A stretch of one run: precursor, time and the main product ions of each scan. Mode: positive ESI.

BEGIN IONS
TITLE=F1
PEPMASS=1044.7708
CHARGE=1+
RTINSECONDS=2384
227.2582 100
228.0971 10
271.3404 8
359.4432 9
387.4654 9
403.4848 4
1026.8042 5
1028.0808 38
END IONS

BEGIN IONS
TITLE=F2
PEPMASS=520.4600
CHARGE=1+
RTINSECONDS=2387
407.4970 100
408.4809 33
END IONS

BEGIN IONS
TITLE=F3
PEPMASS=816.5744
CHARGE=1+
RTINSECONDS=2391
184.0698 7
631.7220 39
662.6429 7
675.6859 4
702.7404 6
780.7664 15
782.8514 29
798.7653 100
799.7379 7
816.5748 18
END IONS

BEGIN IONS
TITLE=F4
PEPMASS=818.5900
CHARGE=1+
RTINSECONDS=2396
184.0970 11
633.7582 31
704.6759 5
782.7878 5
784.8073 29
800.8047 100
801.8652 5
END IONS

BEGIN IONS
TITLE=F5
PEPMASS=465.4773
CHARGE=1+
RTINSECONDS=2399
140.1722 50
409.4008 51
420.4420 32
429.5170 10
447.5148 100
448.5309 9
END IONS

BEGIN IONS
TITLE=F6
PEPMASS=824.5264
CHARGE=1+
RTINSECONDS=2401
184.1315 21
412.1910 5
518.5239 7
560.7506 6
564.8585 6
589.6951 6
619.6799 6
639.7594 20
664.8374 6
679.2548 5
683.7029 5
693.7388 6
711.9071 6
712.8997 15
726.7734 12
730.6693 10
734.9033 9
737.6793 15
739.6044 17
764.7974 11
765.8105 100
766.6978 12
779.1006 6
788.6460 7
806.8687 84
807.7079 14
814.4456 7
815.8944 25
END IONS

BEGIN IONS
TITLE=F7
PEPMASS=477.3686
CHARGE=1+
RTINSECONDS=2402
109.1341 9
153.1976 8
268.3367 29
309.3373 14
331.7469 9
351.4010 12
355.3343 8
387.6772 8
388.6579 6
393.4264 11
413.6712 7
415.6526 12
417.4122 38
420.8228 33
421.4993 100
431.6742 23
432.6576 12
445.6908 50
447.6818 6
449.4928 17
460.5099 66
END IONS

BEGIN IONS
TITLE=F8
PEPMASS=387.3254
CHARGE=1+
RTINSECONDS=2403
173.1599 7
201.1455 100
201.8320 10
219.1959 10
369.2892 7
370.4248 17
END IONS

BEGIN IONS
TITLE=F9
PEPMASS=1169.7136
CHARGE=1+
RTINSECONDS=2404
500.3786 27
607.2078 29
609.9230 25
679.6077 25
719.5146 41
747.6743 58
759.0841 34
789.8577 25
821.8998 59
846.5410 27
864.7306 26
874.8021 23
878.6288 53
982.0686 22
993.2686 26
1027.0297 24
1027.7274 35
1035.2944 32
1036.4229 33
1056.1537 25
1057.0651 30
1082.9219 73
1084.6915 100
1109.0656 48
1109.8378 29
1126.0580 83
1151.2648 41
1153.1331 54
END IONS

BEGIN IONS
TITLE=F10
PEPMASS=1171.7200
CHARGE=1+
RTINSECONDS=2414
523.6940 26
607.2187 55
641.3207 44
679.9203 72
764.8051 47
767.0460 32
806.9064 56
833.6251 74
837.7418 32
849.8335 60
851.7770 100
860.6543 34
879.8635 40
881.8204 37
890.0507 60
910.7097 28
918.5325 34
959.2867 45
988.8914 32
1026.9877 32
1056.3911 41
1099.9033 34
1128.9988 90
1136.5614 55
1141.9946 41
1154.0859 54
1163.4132 47
1164.5367 81
END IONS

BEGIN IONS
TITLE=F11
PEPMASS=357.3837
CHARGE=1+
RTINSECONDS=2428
123.1596 11
133.1062 8
155.8553 6
189.2008 9
245.2155 48
269.1502 4
295.3020 7
301.3472 35
313.1411 100
314.0274 9
314.6893 4
349.0285 10
END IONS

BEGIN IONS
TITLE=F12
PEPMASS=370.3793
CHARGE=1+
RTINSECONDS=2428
95.0857 4
97.1010 5
109.1010 7
116.9677 18
195.0357 100
282.3156 16
300.3256 50
310.9978 6
312.3215 4
340.3570 10
352.3596 12
END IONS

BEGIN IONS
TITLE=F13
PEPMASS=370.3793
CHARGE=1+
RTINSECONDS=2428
102.0854 18
137.0200 17
139.1760 21
146.1776 13
155.0846 9
233.1455 13
235.1923 16
244.3071 27
271.2682 8
295.2845 12
311.3705 17
313.6800 19
326.4057 81
327.3536 15
329.1799 100
340.7104 75
343.4075 19
353.2845 98
END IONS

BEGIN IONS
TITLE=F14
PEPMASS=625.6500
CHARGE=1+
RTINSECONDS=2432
295.2472 12
315.0854 93
328.2975 9
343.7279 8
370.4262 6
409.9395 6
419.4448 6
435.7539 6
439.4576 9
509.7128 9
511.9562 7
513.2865 6
524.6986 12
525.8779 7
535.7217 7
540.6398 6
544.7401 6
551.5348 16
562.8168 8
565.7113 33
567.7830 38
569.6443 100
580.6057 7
581.8718 9
582.7857 10
593.8013 8
607.6674 82
608.6708 30
END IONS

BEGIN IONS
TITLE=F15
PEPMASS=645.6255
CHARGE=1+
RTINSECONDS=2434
109.1011 5
123.1166 5
305.2489 7
378.2585 6
379.2645 5
430.3241 6
476.4055 13
486.3901 7
490.3849 14
491.3876 27
532.3853 19
533.3862 100
542.4495 22
598.5127 81
630.4907 18
END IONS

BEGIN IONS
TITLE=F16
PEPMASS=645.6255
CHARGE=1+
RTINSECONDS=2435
334.4134 100
532.5557 10
533.5739 40
542.5983 6
582.6927 6
587.6677 4
598.6892 18
627.6910 12
628.7295 4
END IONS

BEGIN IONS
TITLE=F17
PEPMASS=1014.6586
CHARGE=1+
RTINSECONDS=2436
510.7349 15
528.6279 100
689.9017 9
690.7474 23
852.8313 56
996.9215 18
997.9780 11
END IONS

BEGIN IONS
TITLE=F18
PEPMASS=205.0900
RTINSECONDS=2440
77.9868 6
79.9141 11
81.8888 5
83.1057 9
122.1612 13
123.8803 6
147.1682 7
164.1081 22
185.9442 10
188.0473 100
195.0144 22
196.0958 9
END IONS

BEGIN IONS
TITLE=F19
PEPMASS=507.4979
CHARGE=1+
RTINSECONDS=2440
227.2835 12
433.4421 5
447.4879 10
451.5148 4
471.5490 12
475.6892 4
489.5945 100
490.5962 6
498.5078 5
499.1487 21
END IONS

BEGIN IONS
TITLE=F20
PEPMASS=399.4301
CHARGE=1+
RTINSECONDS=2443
99.1158 7
149.1975 7
165.0465 7
173.2210 9
189.0649 6
191.1686 100
192.0387 7
216.1270 7
233.0084 12
257.1647 7
271.2909 6
299.3288 39
300.3419 64
343.2442 9
344.3991 19
350.3381 7
368.6686 9
369.6536 8
END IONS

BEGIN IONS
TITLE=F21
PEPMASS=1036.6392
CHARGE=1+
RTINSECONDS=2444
874.8701 100
875.8600 21
END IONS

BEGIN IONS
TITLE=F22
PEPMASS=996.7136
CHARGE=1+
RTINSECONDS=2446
227.2728 100
227.9705 14
510.7464 6
515.5333 6
978.9454 5
979.9795 38
END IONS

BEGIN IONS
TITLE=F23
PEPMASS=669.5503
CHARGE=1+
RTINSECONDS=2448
180.1380 5
389.2894 20
390.2974 11
403.3049 4
471.3673 18
475.3985 10
485.3835 7
501.4146 100
502.4217 8
515.4301 16
542.4040 8
557.4277 13
583.4923 12
597.5085 32
654.5297 13
669.5527 31
END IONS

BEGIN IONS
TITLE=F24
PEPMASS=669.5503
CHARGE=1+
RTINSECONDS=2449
390.3998 7
471.5372 21
501.5569 21
502.6004 6
515.5835 8
527.5975 15
557.6063 100
583.6348 51
597.6851 14
639.7204 18
654.6942 8
END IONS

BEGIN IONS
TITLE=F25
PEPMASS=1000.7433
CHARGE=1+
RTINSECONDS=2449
227.2003 98
255.2315 100
END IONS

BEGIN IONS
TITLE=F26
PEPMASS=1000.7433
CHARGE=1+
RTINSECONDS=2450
227.2594 63
255.2804 100
255.8984 9
299.3452 6
359.4284 5
387.4754 5
983.9664 17
END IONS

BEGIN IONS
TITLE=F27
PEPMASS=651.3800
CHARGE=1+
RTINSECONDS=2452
184.0732 24
185.0769 5
483.1930 11
539.2550 100
595.3176 54
651.3810 11
END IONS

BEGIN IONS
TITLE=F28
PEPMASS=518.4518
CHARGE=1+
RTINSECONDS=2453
273.3182 5
407.4198 11
445.7252 6
458.7993 7
460.6556 10
462.5249 10
472.7696 7
473.5308 53
474.5796 8
482.6743 4
499.8220 5
500.7009 62
501.6027 100
502.6751 22
503.5979 5
END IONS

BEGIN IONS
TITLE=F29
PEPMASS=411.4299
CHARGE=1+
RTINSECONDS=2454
99.1170 100
109.0756 34
123.0708 39
201.1970 69
215.2224 47
217.1895 69
253.2916 34
323.3345 36
336.6558 33
337.4144 79
356.3706 56
366.1636 43
367.3722 33
377.7997 39
379.6601 37
381.7186 43
END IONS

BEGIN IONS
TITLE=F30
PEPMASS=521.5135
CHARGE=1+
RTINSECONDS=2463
209.1894 8
254.3167 8
289.3316 6
393.8242 6
407.4330 7
421.6742 9
423.5073 9
445.5168 8
448.5407 18
457.9274 7
459.5526 8
462.7170 7
465.5645 26
473.5688 8
476.6960 7
485.5887 45
486.4742 12
491.0886 7
492.1625 10
502.2642 6
504.5837 100
512.7302 10
END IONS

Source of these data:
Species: Homo sapiens
MS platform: LTQ Orbitrap Velos
Study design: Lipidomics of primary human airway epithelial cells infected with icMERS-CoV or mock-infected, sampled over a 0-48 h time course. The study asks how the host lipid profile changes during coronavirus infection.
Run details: time: 12 h; treatment: mock infection; material: primary human airway epithelial cells; method: lipidomics LC-MS/MS positive mode, HSS T3 column, LTQ Orbitrap Velos
Data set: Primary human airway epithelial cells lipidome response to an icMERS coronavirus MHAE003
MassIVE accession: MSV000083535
